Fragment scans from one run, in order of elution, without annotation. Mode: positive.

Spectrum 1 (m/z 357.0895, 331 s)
- 123.049 : 13%
- 135.049 : 11%
- 137.024 : 78%
- 139.037 : 14%
- 149.023 : 100%
- 151.038 : 14%
- 177.054 : 17%
- 189.054 : 14%
- 327.086 : 40%
- 328.092 : 11%

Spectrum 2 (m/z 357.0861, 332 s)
- 123.043 : 17%
- 135.042 : 13%
- 137.024 : 85%
- 139.041 : 13%
- 149.024 : 100%
- 150.023 : 14%
- 151.038 : 30%
- 177.054 : 12%
- 189.059 : 12%
- 327.090 : 36%

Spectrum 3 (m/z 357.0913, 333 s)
- 137.023 : 69%
- 139.041 : 13%
- 149.024 : 100%
- 150.025 : 10%
- 151.041 : 20%
- 177.053 : 15%
- 189.056 : 14%
- 297.072 : 15%
- 327.087 : 49%
- 328.091 : 12%

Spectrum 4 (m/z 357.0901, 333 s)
- 123.043 : 8%
- 137.023 : 65%
- 137.059 : 8%
- 139.039 : 14%
- 149.023 : 100%
- 151.040 : 16%
- 189.057 : 9%
- 297.076 : 9%
- 327.085 : 39%
- 328.089 : 9%

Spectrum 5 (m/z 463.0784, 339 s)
- 287.054 : 100%
- 288.054 : 16%
- 289.059 : 5%
- 303.048 : 13%
- 397.013 : 4%

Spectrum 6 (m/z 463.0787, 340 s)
- 287.054 : 100%
- 288.059 : 20%
- 303.048 : 22%

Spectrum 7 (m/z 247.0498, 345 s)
- 77.055 : 6%
- 121.029 : 5%
- 131.050 : 23%
- 149.022 : 55%
- 150.028 : 8%
- 159.043 : 18%
- 161.058 : 11%
- 189.056 : 100%

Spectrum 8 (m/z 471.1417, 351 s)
- 71.049 : 26%
- 85.028 : 48%
- 129.058 : 17%
- 147.065 : 7%
- 163.039 : 100%
- 164.042 : 14%
- 181.053 : 6%
- 325.091 : 12%

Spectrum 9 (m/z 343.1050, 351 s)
- 98.113 : 9%
- 123.043 : 19%
- 137.061 : 100%
- 138.063 : 15%
- 140.097 : 5%
- 151.035 : 6%
- 155.079 : 6%
- 163.038 : 8%
- 273.164 : 5%
- 313.109 : 7%

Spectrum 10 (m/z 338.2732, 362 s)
- 85.027 : 7%
- 91.053 : 8%
- 117.069 : 5%
- 177.058 : 26%
- 180.176 : 100%
- 181.191 : 15%

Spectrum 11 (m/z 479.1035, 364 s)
- 163.039 : 57%
- 164.045 : 6%
- 317.064 : 100%
- 318.065 : 20%
- 319.075 : 5%
- 325.093 : 13%

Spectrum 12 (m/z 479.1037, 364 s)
- 163.040 : 46%
- 164.043 : 6%
- 317.064 : 100%
- 318.069 : 26%
- 325.092 : 12%

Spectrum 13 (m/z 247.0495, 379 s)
- 131.049 : 37%
- 133.066 : 4%
- 149.024 : 58%
- 150.029 : 12%
- 159.046 : 14%
- 161.059 : 16%
- 162.067 : 5%
- 189.054 : 100%
- 189.119 : 6%
- 190.057 : 27%

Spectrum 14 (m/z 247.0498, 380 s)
- 103.057 : 5%
- 131.050 : 33%
- 132.048 : 4%
- 149.026 : 56%
- 159.044 : 14%
- 161.059 : 15%
- 189.055 : 100%
- 190.058 : 8%
- 190.094 : 7%

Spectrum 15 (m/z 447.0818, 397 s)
- 119.046 : 5%
- 147.045 : 7%
- 271.063 : 100%
- 272.062 : 22%
- 287.054 : 15%

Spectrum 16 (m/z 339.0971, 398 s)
- 69.071 : 8%
- 83.088 : 15%
- 97.100 : 12%
- 117.043 : 7%
- 137.063 : 20%
- 145.028 : 34%
- 163.040 : 10%
- 177.055 : 100%
- 178.054 : 9%
- 247.090 : 7%

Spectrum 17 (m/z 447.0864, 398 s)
- 271.061 : 100%
- 272.065 : 24%
- 287.054 : 15%

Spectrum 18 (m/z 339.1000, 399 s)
- 83.085 : 13%
- 85.028 : 7%
- 97.029 : 8%
- 137.058 : 22%
- 145.029 : 34%
- 177.054 : 100%
- 178.060 : 11%
- 187.074 : 11%
- 259.078 : 7%
- 291.102 : 9%

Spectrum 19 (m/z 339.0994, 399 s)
- 81.034 : 5%
- 83.086 : 11%
- 137.063 : 13%
- 145.031 : 35%
- 175.078 : 5%
- 177.055 : 100%
- 178.056 : 6%
- 189.087 : 6%
- 263.112 : 6%
- 291.102 : 7%

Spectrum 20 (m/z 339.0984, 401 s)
- 83.085 : 13%
- 97.029 : 5%
- 117.033 : 7%
- 137.059 : 17%
- 145.028 : 26%
- 177.056 : 100%
- 178.062 : 9%
- 263.102 : 7%
- 270.085 : 6%
- 291.096 : 9%

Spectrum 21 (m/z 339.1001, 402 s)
- 83.084 : 10%
- 97.030 : 6%
- 137.060 : 17%
- 145.029 : 27%
- 177.055 : 100%
- 178.058 : 14%
- 187.077 : 7%
- 270.084 : 5%
- 291.106 : 7%
- 296.102 : 5%

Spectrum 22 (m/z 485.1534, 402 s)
- 71.049 : 20%
- 83.089 : 7%
- 85.030 : 28%
- 129.057 : 19%
- 147.068 : 8%
- 157.162 : 9%
- 175.169 : 13%
- 177.055 : 100%
- 178.056 : 11%
- 339.109 : 14%

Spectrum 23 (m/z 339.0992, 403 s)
- 117.035 : 5%
- 137.058 : 17%
- 145.029 : 32%
- 177.055 : 100%
- 178.059 : 13%
- 263.101 : 5%
- 270.087 : 4%
- 291.097 : 5%

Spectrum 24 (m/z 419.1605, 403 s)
- 167.071 : 60%
- 173.059 : 50%
- 190.060 : 13%
- 205.085 : 100%
- 206.089 : 11%
- 217.084 : 29%
- 235.098 : 23%
- 247.100 : 14%
- 330.108 : 21%
- 351.117 : 14%

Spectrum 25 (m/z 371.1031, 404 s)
- 137.059 : 10%
- 149.024 : 55%
- 151.041 : 100%
- 152.041 : 8%
- 153.054 : 12%
- 189.057 : 14%
- 191.075 : 16%
- 217.054 : 8%
- 311.087 : 10%
- 341.104 : 31%

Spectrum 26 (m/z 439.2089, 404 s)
- 69.069 : 10%
- 83.092 : 10%
- 111.119 : 27%
- 125.136 : 10%
- 135.120 : 10%
- 141.021 : 13%
- 153.126 : 100%
- 154.131 : 19%
- 171.139 : 78%
- 245.176 : 35%

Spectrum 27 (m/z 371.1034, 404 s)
- 149.023 : 83%
- 151.040 : 100%
- 152.040 : 7%
- 153.053 : 14%
- 189.054 : 9%
- 191.077 : 11%
- 219.060 : 7%
- 311.103 : 7%
- 341.101 : 36%
- 342.109 : 11%

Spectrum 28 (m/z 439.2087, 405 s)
- 81.069 : 10%
- 111.115 : 23%
- 125.131 : 9%
- 135.118 : 14%
- 141.015 : 18%
- 153.128 : 100%
- 154.125 : 15%
- 171.136 : 73%
- 172.136 : 8%
- 245.172 : 50%

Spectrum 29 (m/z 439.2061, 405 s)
- 69.070 : 13%
- 111.115 : 25%
- 135.114 : 22%
- 151.081 : 8%
- 153.128 : 100%
- 154.130 : 18%
- 171.139 : 89%
- 172.143 : 9%
- 245.180 : 64%
- 246.179 : 15%

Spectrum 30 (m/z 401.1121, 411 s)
- 149.024 : 100%
- 167.070 : 38%
- 181.050 : 94%
- 182.054 : 15%
- 189.057 : 16%
- 217.054 : 13%
- 221.080 : 60%
- 249.072 : 16%
- 371.115 : 48%
- 372.114 : 17%

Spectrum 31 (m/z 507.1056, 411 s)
- 177.057 : 9%
- 208.108 : 5%
- 210.103 : 4%
- 262.924 : 5%
- 331.079 : 100%
- 332.085 : 18%
- 507.113 : 12%

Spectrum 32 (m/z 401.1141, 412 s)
- 149.024 : 87%
- 150.027 : 12%
- 167.071 : 34%
- 181.050 : 100%
- 182.054 : 15%
- 189.056 : 19%
- 221.080 : 40%
- 249.077 : 15%
- 371.113 : 51%
- 372.113 : 18%

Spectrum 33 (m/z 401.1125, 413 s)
- 149.023 : 99%
- 150.028 : 17%
- 167.070 : 31%
- 181.050 : 100%
- 189.058 : 12%
- 217.057 : 11%
- 221.080 : 41%
- 249.084 : 13%
- 371.115 : 52%
- 372.114 : 18%

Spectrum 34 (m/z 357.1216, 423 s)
- 123.043 : 31%
- 131.053 : 6%
- 137.060 : 100%
- 138.061 : 11%
- 149.022 : 8%
- 151.035 : 9%
- 151.071 : 11%
- 177.051 : 8%
- 327.119 : 10%
- 327.216 : 6%

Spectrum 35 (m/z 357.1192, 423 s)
- 123.043 : 28%
- 137.059 : 100%
- 138.062 : 7%
- 149.024 : 19%
- 151.043 : 7%
- 151.071 : 7%
- 173.060 : 6%
- 175.075 : 6%
- 203.066 : 6%
- 327.119 : 17%

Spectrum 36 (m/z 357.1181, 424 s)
- 123.044 : 40%
- 131.050 : 12%
- 135.046 : 9%
- 137.060 : 100%
- 143.050 : 6%
- 149.021 : 17%
- 151.034 : 7%
- 165.057 : 9%
- 173.057 : 9%
- 327.111 : 12%

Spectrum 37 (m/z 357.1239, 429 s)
- 123.045 : 13%
- 137.023 : 8%
- 137.056 : 7%
- 143.048 : 7%
- 151.076 : 100%
- 152.082 : 10%
- 161.059 : 6%
- 165.056 : 7%
- 327.126 : 6%

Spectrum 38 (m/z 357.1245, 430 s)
- 123.045 : 14%
- 137.026 : 10%
- 143.049 : 4%
- 151.076 : 100%
- 152.080 : 10%
- 161.059 : 9%
- 165.054 : 7%
- 189.055 : 8%

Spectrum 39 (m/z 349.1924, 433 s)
- 213.124 : 60%
- 227.139 : 24%
- 229.122 : 25%
- 255.135 : 48%
- 257.118 : 68%
- 269.191 : 81%
- 271.134 : 77%
- 272.135 : 24%
- 313.181 : 69%
- 331.194 : 100%

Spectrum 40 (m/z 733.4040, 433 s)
- 331.191 : 100%
- 332.193 : 24%
- 349.199 : 62%
- 350.204 : 12%

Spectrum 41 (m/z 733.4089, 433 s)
- 313.179 : 6%
- 331.190 : 100%
- 332.193 : 24%
- 349.202 : 61%
- 350.210 : 12%

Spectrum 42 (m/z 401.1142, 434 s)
- 151.040 : 100%
- 153.060 : 11%
- 165.057 : 25%
- 179.033 : 69%
- 180.037 : 9%
- 191.068 : 15%
- 219.067 : 24%
- 341.098 : 9%
- 371.111 : 61%
- 372.115 : 9%

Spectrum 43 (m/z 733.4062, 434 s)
- 331.190 : 100%
- 332.192 : 26%
- 349.200 : 65%
- 350.203 : 14%

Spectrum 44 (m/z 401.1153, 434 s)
- 151.039 : 100%
- 152.039 : 12%
- 153.054 : 17%
- 165.056 : 23%
- 179.036 : 50%
- 181.048 : 10%
- 191.068 : 19%
- 219.061 : 43%
- 371.117 : 43%
- 372.113 : 13%

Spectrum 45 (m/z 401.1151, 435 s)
- 151.039 : 100%
- 152.042 : 16%
- 153.054 : 15%
- 165.056 : 23%
- 179.035 : 46%
- 191.074 : 14%
- 219.063 : 27%
- 247.063 : 9%
- 371.112 : 46%
- 372.125 : 8%

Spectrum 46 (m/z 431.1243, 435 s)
- 165.056 : 18%
- 167.069 : 29%
- 179.034 : 34%
- 181.050 : 100%
- 219.067 : 20%
- 221.081 : 33%
- 249.072 : 28%
- 401.128 : 41%
- 402.137 : 10%
- 403.189 : 12%

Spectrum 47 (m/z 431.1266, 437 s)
- 165.054 : 32%
- 167.071 : 30%
- 179.033 : 63%
- 181.049 : 100%
- 182.052 : 14%
- 219.065 : 18%
- 221.081 : 48%
- 247.058 : 11%
- 249.075 : 29%
- 401.120 : 57%

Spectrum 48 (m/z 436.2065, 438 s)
- 95.093 : 6%
- 107.089 : 7%
- 127.036 : 6%
- 135.112 : 12%
- 153.128 : 100%
- 154.129 : 14%
- 167.065 : 6%
- 195.069 : 6%

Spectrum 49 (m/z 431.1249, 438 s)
- 165.054 : 27%
- 167.071 : 34%
- 179.034 : 46%
- 181.048 : 100%
- 219.063 : 19%
- 221.081 : 51%
- 222.090 : 9%
- 249.079 : 11%
- 401.125 : 52%
- 402.129 : 15%

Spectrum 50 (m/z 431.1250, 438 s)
- 165.056 : 28%
- 167.073 : 27%
- 179.036 : 56%
- 181.049 : 100%
- 219.074 : 15%
- 221.080 : 58%
- 247.063 : 10%
- 249.074 : 25%
- 401.120 : 59%
- 402.129 : 19%

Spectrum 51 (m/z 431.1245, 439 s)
- 165.055 : 42%
- 167.071 : 47%
- 179.036 : 52%
- 181.051 : 100%
- 182.053 : 17%
- 219.070 : 25%
- 221.082 : 46%
- 249.075 : 23%
- 401.124 : 86%
- 402.126 : 22%

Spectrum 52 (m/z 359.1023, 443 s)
- 123.046 : 52%
- 135.046 : 24%
- 149.023 : 100%
- 151.037 : 13%
- 151.077 : 17%
- 161.056 : 12%
- 165.057 : 31%
- 175.076 : 20%
- 189.052 : 16%
- 201.082 : 12%

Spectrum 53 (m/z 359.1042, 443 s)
- 123.044 : 47%
- 135.044 : 20%
- 137.020 : 12%
- 149.023 : 100%
- 150.023 : 11%
- 151.076 : 12%
- 157.064 : 10%
- 161.055 : 11%
- 165.057 : 17%
- 175.079 : 17%

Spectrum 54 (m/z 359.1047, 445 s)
- 123.045 : 36%
- 135.044 : 24%
- 137.023 : 15%
- 149.024 : 100%
- 151.038 : 15%
- 165.057 : 11%
- 175.079 : 18%
- 189.054 : 14%
- 201.055 : 9%
- 293.078 : 10%

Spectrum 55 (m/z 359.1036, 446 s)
- 123.045 : 26%
- 135.044 : 17%
- 149.023 : 100%
- 150.026 : 11%
- 165.054 : 10%
- 175.076 : 12%
- 189.059 : 10%
- 201.055 : 14%
- 293.075 : 8%
- 311.086 : 12%

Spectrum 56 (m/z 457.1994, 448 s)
- 107.087 : 11%
- 133.102 : 100%
- 135.080 : 10%
- 137.098 : 56%
- 149.133 : 23%
- 163.147 : 12%
- 173.132 : 12%
- 191.142 : 87%
- 192.155 : 9%
- 209.153 : 13%

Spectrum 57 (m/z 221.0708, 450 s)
- 91.051 : 14%
- 115.056 : 24%
- 117.072 : 72%
- 135.045 : 52%
- 145.067 : 79%
- 149.023 : 100%
- 150.025 : 18%
- 161.061 : 17%
- 173.061 : 38%
- 203.071 : 44%

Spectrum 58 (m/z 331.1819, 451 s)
- 159.079 : 100%
- 171.080 : 31%
- 173.098 : 27%
- 187.076 : 36%
- 199.112 : 33%
- 201.126 : 32%
- 213.129 : 48%
- 255.136 : 43%
- 257.119 : 37%
- 271.139 : 41%

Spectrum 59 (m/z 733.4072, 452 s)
- 313.184 : 5%
- 331.189 : 100%
- 332.195 : 28%
- 349.202 : 51%
- 350.207 : 16%

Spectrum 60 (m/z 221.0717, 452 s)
- 91.057 : 16%
- 105.069 : 24%
- 115.054 : 30%
- 117.070 : 48%
- 133.066 : 14%
- 135.045 : 32%
- 145.065 : 69%
- 149.024 : 100%
- 173.062 : 18%
- 203.070 : 32%

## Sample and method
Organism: Eremophila calorhabdos
MS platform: micrOTOF-Q II
Preparation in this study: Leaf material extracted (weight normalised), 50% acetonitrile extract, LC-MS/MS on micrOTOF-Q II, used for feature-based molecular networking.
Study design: Leaf extracts of 291 species and subspecies of the plant tribe Myoporeae, mainly Eremophila, were profiled by untargeted LC-MS/MS to build a molecular network of chemical diversity. Samples are grouped by phylogenetic clade, leaf traits, pollination, distribution and traditional use. Pooled QC samples are included.
Setting: eremean
Material: leaf extract
Phylogenetic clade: h14
Dataset: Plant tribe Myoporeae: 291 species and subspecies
